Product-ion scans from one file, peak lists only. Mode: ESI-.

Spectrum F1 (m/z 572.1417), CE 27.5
dominant: 160.0395 | intermediate: 366.0826 572.1408 | minor: 116.0495 161.0430 204.0298 218.0450 324.0874 367.1011

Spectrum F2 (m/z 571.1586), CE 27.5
dominant: 59.0125 71.0125 85.0282 89.0232 93.0333 101.0235 109.0282 113.0232 137.0234 227.0703 | intermediate: 69.0331 121.0283 163.0389 285.0399

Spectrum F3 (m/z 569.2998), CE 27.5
dominant: 80.9638 569.2996 | intermediate: 71.0125 78.9846 79.9560 94.9795 134.9747 148.9903 152.9851 164.9853 225.0069 | minor: 106.9794 122.9745 299.0435

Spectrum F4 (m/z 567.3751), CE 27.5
dominant: 59.0125 61.9870 71.0125 101.0232 507.3534 | intermediate: 73.0283 83.0125 85.0282 89.0232 113.0232 119.0340 161.0446 345.3006 508.3573

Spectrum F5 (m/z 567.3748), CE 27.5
dominant: 59.0125 61.9870 71.0125 101.0232 507.3530 | intermediate: 73.0281 83.0126 85.0282 89.0231 113.0232 161.0443 345.2993 508.3567 | minor: 119.0336

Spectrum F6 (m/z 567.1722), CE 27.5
dominant: 123.0441 167.0342 273.0768 | intermediate: 81.0332 93.0333 119.0492 125.0235 151.0029 179.0341 274.0800 567.1702 | minor: 59.0125 83.0125 137.0236

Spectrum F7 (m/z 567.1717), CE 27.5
dominant: 124.0155 | intermediate: 123.0076 215.0706 567.1679 | minor: 59.0125 71.0124 125.0176 153.0183 166.9975

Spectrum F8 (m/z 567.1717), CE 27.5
dominant: 124.0155 | intermediate: 123.0076 215.0706 567.1679 | minor: 59.0125 71.0124 125.0176 153.0183 166.9975

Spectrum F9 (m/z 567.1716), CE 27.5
dominant: 149.9948 151.0028 459.1141 | intermediate: 59.0125 95.0126 107.0126 123.0077 125.0233 168.0055 169.0132 193.0133 460.1175 | minor: 137.0232 165.0182

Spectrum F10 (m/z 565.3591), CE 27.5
dominant: 59.0125 61.9870 71.0125 85.0282 89.0231 101.0232 113.0232 134.0363 160.0155 175.0391 178.0262 193.0498 227.1279 505.3377

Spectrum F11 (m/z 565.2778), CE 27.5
dominant: 59.0125 61.9869 69.8791 137.0959 217.0026 267.9986 269.0699 293.2106 | intermediate: 56.9479 78.9580 96.9590 195.9980

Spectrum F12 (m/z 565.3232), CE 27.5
dominant: 59.0126 71.0126 461.3119 | intermediate: 73.0284 85.0282 101.0234 108.0204 113.0232 121.0285 137.0234 152.0105 153.0184 479.3212 505.3386

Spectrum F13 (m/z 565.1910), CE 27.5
dominant: 59.0125 108.0205 109.0285 152.0105 153.0185 315.0718 505.3372 565.1904 | intermediate: 71.0125 85.0282 101.0232 113.0232 135.0441 535.1970

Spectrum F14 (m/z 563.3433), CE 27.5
dominant: 59.0125 71.0125 85.0282 93.0333 101.0233 113.0234 135.0441 137.0234 161.0446 173.0448 191.0553 327.2174 341.2690 503.3225

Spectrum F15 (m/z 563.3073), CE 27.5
dominant: 59.0125 171.1017 253.0924 327.2173 | intermediate: 71.0125 85.0282 101.0232 137.0233 160.0156 175.0390 211.1331 229.1439 387.1662 503.3221

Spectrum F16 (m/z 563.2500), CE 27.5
dominant: 134.0363 160.0157 175.0392 193.0499 563.2501 | intermediate: 59.0125 71.0125 132.0206 149.0599 | minor: 101.0231 161.0196 176.0423 194.0530 503.3229

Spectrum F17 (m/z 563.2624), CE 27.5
dominant: 59.0125 269.0446 291.1968 527.2890 | intermediate: 61.9867 71.0126 96.9588 191.0907 253.0912 274.0878 353.0673 383.0763 443.0977 563.2677

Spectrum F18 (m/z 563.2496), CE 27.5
dominant: 132.0206 134.0362 160.0156 175.0391 193.0498 563.2492 | intermediate: 59.0125 71.0125 149.0597 176.0426 | minor: 85.0283 161.0190 194.0533 503.3199

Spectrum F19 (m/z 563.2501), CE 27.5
dominant: 59.0125 93.0333 134.0363 137.0234 160.0157 175.0392 193.0499 327.2174 503.3221 563.2499 | intermediate: 71.0125 85.0282 101.0232 132.0206

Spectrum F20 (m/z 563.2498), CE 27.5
dominant: 132.0207 134.0364 160.0157 175.0393 193.0500 563.2503 | intermediate: 59.0125 71.0126 149.0600 | minor: 85.0283 101.0234 161.0192 176.0429 194.0533

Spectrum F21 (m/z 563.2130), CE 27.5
dominant: 59.0125 71.0125 89.0231 101.0232 134.0363 160.0157 175.0392 193.0500 387.1658 | intermediate: 85.0282 113.0233 132.0206 161.0235 163.0603

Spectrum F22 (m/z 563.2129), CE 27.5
dominant: 59.0125 71.0125 73.0281 89.0232 101.0232 113.0233 341.1390 | intermediate: 83.0126 85.0282 160.0520 161.0449 190.0628 205.0864 503.1922

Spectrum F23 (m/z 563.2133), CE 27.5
dominant: 59.0125 311.1285 | intermediate: 71.0125 85.0282 134.0363 160.0155 175.0391 193.0498 281.0814 296.1050 323.1287 | minor: 93.0332 137.0233 308.1056

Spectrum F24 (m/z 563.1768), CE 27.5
dominant: 59.0125 71.0125 93.0333 121.0284 134.0363 137.0234 160.0156 175.0391 193.0499 227.0707 455.1194 | intermediate: 113.0232 132.0205 413.1089

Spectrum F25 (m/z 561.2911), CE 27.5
dominant: 59.0125 71.0125 89.0231 101.0231 125.0959 171.1014 185.1173 191.1436 209.1175 245.1903 253.0926 289.1808 307.1910 | intermediate: 113.0231

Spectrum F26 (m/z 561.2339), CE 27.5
dominant: 132.0206 134.0362 160.0156 175.0391 193.0498 217.0500 561.2341 | intermediate: 59.0125 71.0125 101.0232 113.0232 149.0597 235.0606 501.3062

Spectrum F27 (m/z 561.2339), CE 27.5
dominant: 59.0125 71.0125 101.0232 113.0233 132.0206 134.0363 160.0156 175.0391 193.0498 217.0499 501.3067 561.2332 | intermediate: 85.0282 519.3177

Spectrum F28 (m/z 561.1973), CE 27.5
dominant: 69.0332 108.0205 152.0105 185.0084 561.1987 | intermediate: 59.0125 71.0125 97.0283 109.0285 153.0185 175.0392 253.0501 297.0615 315.0724

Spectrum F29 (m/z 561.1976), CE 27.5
dominant: 59.0125 71.0125 108.0205 134.0362 152.0105 160.0157 175.0390 193.0497 501.3064 561.1961 | intermediate: 101.0232 109.0285 137.0233 153.0184

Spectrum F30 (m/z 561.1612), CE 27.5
dominant: 59.0125 134.0363 152.0106 178.0263 193.0499 269.0453 353.0876 | intermediate: 71.0125 108.0205 149.0598 192.0421 205.0501 207.0655 367.1034

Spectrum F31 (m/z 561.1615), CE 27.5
dominant: 134.0362 190.0263 193.0498 205.0499 367.1029 | intermediate: 149.0233 149.0597 152.0104 160.0156 164.0471 175.0029 175.0391 178.0262 223.0606

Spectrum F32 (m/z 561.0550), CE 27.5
dominant: 96.9589 | minor: 79.9560 89.0231

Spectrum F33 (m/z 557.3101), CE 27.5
dominant: 59.0125 359.2801 | intermediate: 360.2834 557.3053 | minor: 61.9869 71.0126 73.0282 85.0283 113.0234 137.0232 152.0104 313.2387 497.2768 515.2860

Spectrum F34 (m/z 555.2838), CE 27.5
dominant: 80.9638 555.2837 | intermediate: 71.0125 79.9560 94.9795 148.9901 164.9853 225.0067 | minor: 78.9846 106.9795 122.9746 134.9745 152.9851 299.0439

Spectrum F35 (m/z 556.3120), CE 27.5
dominant: 277.2172 | intermediate: 253.0924 278.2206 | minor: 59.0125 71.0123 78.9578 89.0232 101.0235 241.2164

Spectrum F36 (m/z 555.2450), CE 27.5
dominant: 149.0234 187.1332 223.0607 349.1865 | intermediate: 59.0125 71.0125 89.0231 101.0231 113.0234 121.0283 141.1275 164.0470 205.0502 350.1901

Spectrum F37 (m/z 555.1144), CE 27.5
dominant: 134.0362 193.0498 | intermediate: 117.0335 149.0597 194.0531 | minor: 69.0332 121.0283 135.0401 150.0315 165.0545 178.0259 507.2019

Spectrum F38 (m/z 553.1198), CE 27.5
dominant: 108.0205 109.0286 152.0105 153.0184 315.0720 | intermediate: 71.0126 95.0126 121.0284 123.0077 166.9975 167.0337 179.0341 297.0614 553.1155

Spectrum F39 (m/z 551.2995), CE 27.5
dominant: 59.0125 75.9805 191.0578 279.2318 355.7417 361.7043 374.7256 415.7381 551.2967

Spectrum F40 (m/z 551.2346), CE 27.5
dominant: 71.0125 75.0074 85.0282 113.0232 183.1382 249.0611 267.0719 551.2341 | intermediate: 59.0125 87.0075 89.0231 95.0126 99.0075 165.1275

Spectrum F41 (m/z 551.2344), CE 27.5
dominant: 59.0125 71.0125 75.0074 85.0282 113.0233 183.1382 267.0719 551.2341 | intermediate: 72.9918 87.0075 89.0231 99.0076 165.1275 249.0612

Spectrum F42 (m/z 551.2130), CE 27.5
dominant: 59.0125 71.0125 89.0231 101.0232 113.0232 119.0338 371.1495 | intermediate: 85.0282 143.0340 161.0446 179.0553 199.0756 205.0497 311.0925

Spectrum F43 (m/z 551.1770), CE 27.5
dominant: 109.0283 135.0077 153.0183 | intermediate: 91.0177 | minor: 65.0383 136.0111 154.0217 243.0655 443.1190

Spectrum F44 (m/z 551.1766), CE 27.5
dominant: 243.0658 | intermediate: 91.0176 108.0205 135.0077 152.0105 244.0691 551.1755 | minor: 109.0286 123.0076 137.0233

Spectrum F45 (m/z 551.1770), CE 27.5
dominant: 59.0125 71.0125 101.0232 108.0205 152.0105 551.1730 | intermediate: 73.0282 85.0282 89.0231 93.0334 103.0388 121.0284 125.0233 243.0660

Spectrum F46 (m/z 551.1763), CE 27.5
dominant: 243.0658 | intermediate: 91.0176 108.0204 109.0284 135.0077 152.0105 244.0693 | minor: 59.0125 123.0076 137.0234 153.0185 199.0752 443.1182 551.1786

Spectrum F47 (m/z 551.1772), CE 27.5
dominant: 59.0125 71.0125 93.0333 101.0232 108.0205 152.0105 243.0661 551.1720 | intermediate: 73.0282 85.0282 89.0231 103.0389 125.0232 137.0234

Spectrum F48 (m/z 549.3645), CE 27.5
dominant: 59.0125 | intermediate: 71.0126 113.0234 345.3009 489.3434 507.3537 | minor: 83.0126 85.0283 101.0232 490.3468

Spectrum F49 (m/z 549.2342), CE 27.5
dominant: 133.0285 161.0235 549.2338 | intermediate: 135.0441 179.0341 | minor: 59.0125 71.0125 132.0207 162.0269

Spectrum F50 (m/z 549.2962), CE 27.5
dominant: 96.9589 | minor: 79.9560

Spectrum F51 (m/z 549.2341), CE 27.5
dominant: 133.0285 161.0235 549.2353 | intermediate: 59.0125 119.0492 135.0442 179.0342 | minor: 71.0126 101.0231 113.0234 134.0371 137.0233 162.0266 163.0392

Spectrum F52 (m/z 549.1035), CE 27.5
dominant: 121.0284 165.0183 549.1035 | minor: 122.0315 166.0219 181.0650 197.0600

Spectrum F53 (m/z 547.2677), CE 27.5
dominant: 59.0125 253.0919 311.2230 | intermediate: 69.9363 71.0125 85.0281 89.0233 93.0331 101.0231 113.0233 175.0388 209.1180 211.1337 293.2121

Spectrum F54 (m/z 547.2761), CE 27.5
dominant: 59.0125 71.0125 89.0231 96.9588 | intermediate: 85.0283 101.0231 113.0232 119.0339 161.0448 179.0553 190.0262 191.0554 205.0501 367.1033

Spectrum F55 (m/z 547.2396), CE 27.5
dominant: 57.0332 59.0125 71.0126 89.0232 99.0440 101.0233 125.0234 135.0291 191.0551 209.0452 403.1974 427.1404 445.2083 547.2427

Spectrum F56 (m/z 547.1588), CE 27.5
dominant: 87.0075 115.0025 157.0132 175.0239 | intermediate: 59.0125 71.0125 85.0282 111.0076 135.0442 139.0027 173.0446 191.0553 371.1253 485.1562

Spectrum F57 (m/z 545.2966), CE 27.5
dominant: 291.1966 | intermediate: 59.0125 71.0125 101.0234 111.0805 113.0231 195.1385 253.0925 292.2004 309.2076 545.2939 | minor: 85.0282 89.0231 161.0447

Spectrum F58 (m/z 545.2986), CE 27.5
dominant: 115.0866 180.0659 545.2980 | intermediate: 58.0285 93.0334 119.0492 129.1023 137.0235 141.0660 163.0392 197.1653 209.1290 235.1449 279.1349

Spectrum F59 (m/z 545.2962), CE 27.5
dominant: 197.1175 253.0924 291.1964 309.2068 | intermediate: 59.0125 71.0125 89.0231 101.0231 111.0803 113.0232 211.1333 310.2098 | minor: 97.0282 227.1281

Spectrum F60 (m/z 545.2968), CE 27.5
dominant: 59.0125 291.1967 | intermediate: 71.0126 96.9590 101.0234 111.0804 113.0237 121.0284 125.0236 169.0135 197.1177 211.1336 253.0927 309.2081

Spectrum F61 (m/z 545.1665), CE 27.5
dominant: 59.0125 71.0125 85.0282 89.0232 101.0232 113.0232 119.0339 365.1026 545.1667 | intermediate: 95.0126 191.0550 199.0757 209.0814 383.1107

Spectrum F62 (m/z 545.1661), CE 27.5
dominant: 99.0075 132.0206 134.0362 160.0156 175.0391 193.0498 309.2066 445.1498 | intermediate: 59.0125 68.9968 253.0924 291.1952 446.1522 545.1676

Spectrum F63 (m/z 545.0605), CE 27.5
dominant: 96.9588 | minor: 79.9560 160.0394 327.0510

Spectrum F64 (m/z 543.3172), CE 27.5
dominant: 183.1382 209.1177 511.2912 | intermediate: 165.1276 211.1334 227.1284 301.1667 | minor: 59.0124 83.0489 163.1120 184.1416 210.1211 225.1127 512.2945

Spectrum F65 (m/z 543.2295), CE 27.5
dominant: 59.0125 71.0125 85.0282 101.0232 187.0969 423.1870 | intermediate: 73.0281 83.0125 87.0075 89.0231 113.0233 161.0446 163.0605 277.1288

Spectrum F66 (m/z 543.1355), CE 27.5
dominant: 149.0234 337.0774 | intermediate: 164.0469 174.0160 223.0605 277.0559 338.0806 543.1351 | minor: 85.0281 87.0076 113.0230 113.9946 115.0026 121.0283

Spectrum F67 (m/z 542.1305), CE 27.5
dominant: 160.0395 | intermediate: 366.0826 542.1296 | minor: 116.0494 161.0429 175.0393 204.0296 294.0771 336.0876

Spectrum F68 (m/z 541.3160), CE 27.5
dominant: 59.0125 | intermediate: 69.0332 71.0125 185.0081 541.3200 | minor: 61.9869 85.0283 87.0075 89.0231 99.0075 101.0233 113.0232 152.0102 505.3387

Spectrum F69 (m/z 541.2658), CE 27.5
dominant: 59.0125 71.0125 481.2439 | intermediate: 69.0332 73.0283 85.0282 89.0230 97.0283 99.0075 101.0232 113.0233 119.0338 161.0446 185.0082

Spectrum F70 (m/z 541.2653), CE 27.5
dominant: 59.0125 | intermediate: 71.0125 85.0283 89.0231 97.0283 101.0232 113.0233 119.0339 161.0445 481.2440 | minor: 73.0281 179.0556 301.1650 463.2344

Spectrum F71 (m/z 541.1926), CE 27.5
dominant: 124.0155 125.0233 149.9948 153.0183 168.0055 541.1905 | intermediate: 59.0125 123.0076 139.0026 154.0262 165.1274 169.0133 169.0498 183.1383

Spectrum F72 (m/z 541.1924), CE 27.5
dominant: 59.0125 123.0076 124.0156 125.0233 149.9948 167.0341 168.0055 313.0562 331.0668 541.1920 | intermediate: 71.0125 95.0125 153.0183 183.1381

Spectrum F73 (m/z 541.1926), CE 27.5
dominant: 124.0155 125.0233 149.9948 153.0183 168.0055 541.1905 | intermediate: 59.0125 123.0076 139.0026 154.0262 165.1274 169.0133 169.0498 183.1383

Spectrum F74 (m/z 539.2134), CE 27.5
dominant: 108.0205 152.0105 539.2115 | intermediate: 59.0125 69.0331 71.0124 109.0285 153.0183 165.1275 317.2112 507.1857 | minor: 85.0282 217.0022 297.0612

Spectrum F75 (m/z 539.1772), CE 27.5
dominant: 108.0205 152.0105 539.1762 | intermediate: 59.0125 109.0285 153.0184 | minor: 71.0126 85.0282 125.0231 137.0963 297.0621 315.0720 477.1759 495.1881

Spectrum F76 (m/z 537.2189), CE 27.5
dominant: 59.0125 71.0125 85.0282 113.0232 249.0613 537.2257 | intermediate: 75.0074 87.0075 89.0231 99.0075 101.0232 267.0724 309.0823 477.2361

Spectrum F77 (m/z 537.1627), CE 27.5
dominant: 91.0177 109.0283 135.0077 153.0183 429.1032 | intermediate: 59.0125 71.0126 | minor: 65.0384 89.0231 137.0233 149.0233 154.0218 227.1282 243.0658

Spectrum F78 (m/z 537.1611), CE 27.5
dominant: 243.0658 537.1609 | intermediate: 89.0231 91.0176 108.0205 109.0285 123.0076 135.0077 152.0105 153.0184 244.0692 405.1187 | minor: 59.0125 71.0125

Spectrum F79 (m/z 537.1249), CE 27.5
dominant: 123.0077 125.0234 149.9949 168.0055 331.0669 | intermediate: 108.0204 124.0157 149.0234 152.0107 169.0130 313.0564 315.0717 332.0697 537.1223

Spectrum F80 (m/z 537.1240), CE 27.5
dominant: 124.0155 125.0234 149.9949 168.0056 537.1246 | intermediate: 123.0077 137.0232 149.0236 151.0028 169.0131 190.0262 205.0497 331.0666 493.1137

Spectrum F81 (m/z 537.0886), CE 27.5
dominant: 88.9868 284.0327 285.0403 447.0932 | intermediate: 59.0125 60.9918 71.0125 101.0232 168.0056 345.1349 448.0965 | minor: 125.0235 151.0027 331.0680

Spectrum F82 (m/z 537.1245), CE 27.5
dominant: 123.0076 125.0233 168.0054 331.0668 | intermediate: 124.0155 149.9948 167.0341 313.0562 332.0699 537.1245 | minor: 95.0126 149.0234 164.0468 169.0130

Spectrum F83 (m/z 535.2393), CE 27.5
dominant: 59.0125 71.0125 101.0232 103.0388 163.0603 167.1069 | intermediate: 73.0282 85.0282 89.0232 119.0339 125.0233 205.0709 307.1034 | minor: 143.0340

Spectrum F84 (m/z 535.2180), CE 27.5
dominant: 119.0491 163.0391 | intermediate: 165.1276 183.1382 227.1282 371.1709 535.2189 | minor: 59.0125 71.0126 113.0232 120.0525 164.0426 293.1393 307.0812

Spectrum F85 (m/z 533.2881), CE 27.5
dominant: 365.2693 | intermediate: 78.9577 199.1333 279.1963 347.2596 366.2733 533.2883 | minor: 59.0125 110.9841 185.0212 217.0025 285.0398 489.1040

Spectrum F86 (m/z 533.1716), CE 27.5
dominant: 191.0554 | intermediate: 85.0282 87.0075 | minor: 59.0125 93.0333 129.0185 191.0203 192.0583

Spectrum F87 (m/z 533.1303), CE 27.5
dominant: 135.0441 179.0342 191.0554 353.0875 | intermediate: 59.0124 85.0282 93.0334 109.0283 137.0236 161.0236 173.0447 327.0868 371.0982 533.1227

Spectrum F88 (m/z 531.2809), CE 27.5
dominant: 59.0125 71.0126 89.0232 101.0231 197.1173 309.2069 531.2859 | intermediate: 85.0282 99.0077 111.0805 113.0233 119.0491 291.1970 411.1421

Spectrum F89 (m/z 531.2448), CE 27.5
dominant: 57.0332 59.0125 71.0125 89.0232 99.0440 101.0232 119.0491 125.0234 163.0392 387.2023 429.2132 | intermediate: 85.0282 369.1910 531.2431

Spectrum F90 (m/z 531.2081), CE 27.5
dominant: 59.0125 71.0125 75.0075 85.0282 113.0233 249.0612 267.0718 531.2087 | intermediate: 73.0282 87.0075 89.0232 99.0076 163.0389 193.0497

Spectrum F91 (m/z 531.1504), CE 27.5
dominant: 119.0491 134.0362 149.0234 163.0391 164.0468 175.0390 178.0262 190.0263 193.0498 205.0499 223.0608 323.0771 337.0925 367.1030

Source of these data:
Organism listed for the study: Wisteria sinensis
Instrument: Q Exactive
Study: Reference metabolome of Wisteria sinensis, several tissues, redundant spectra removed
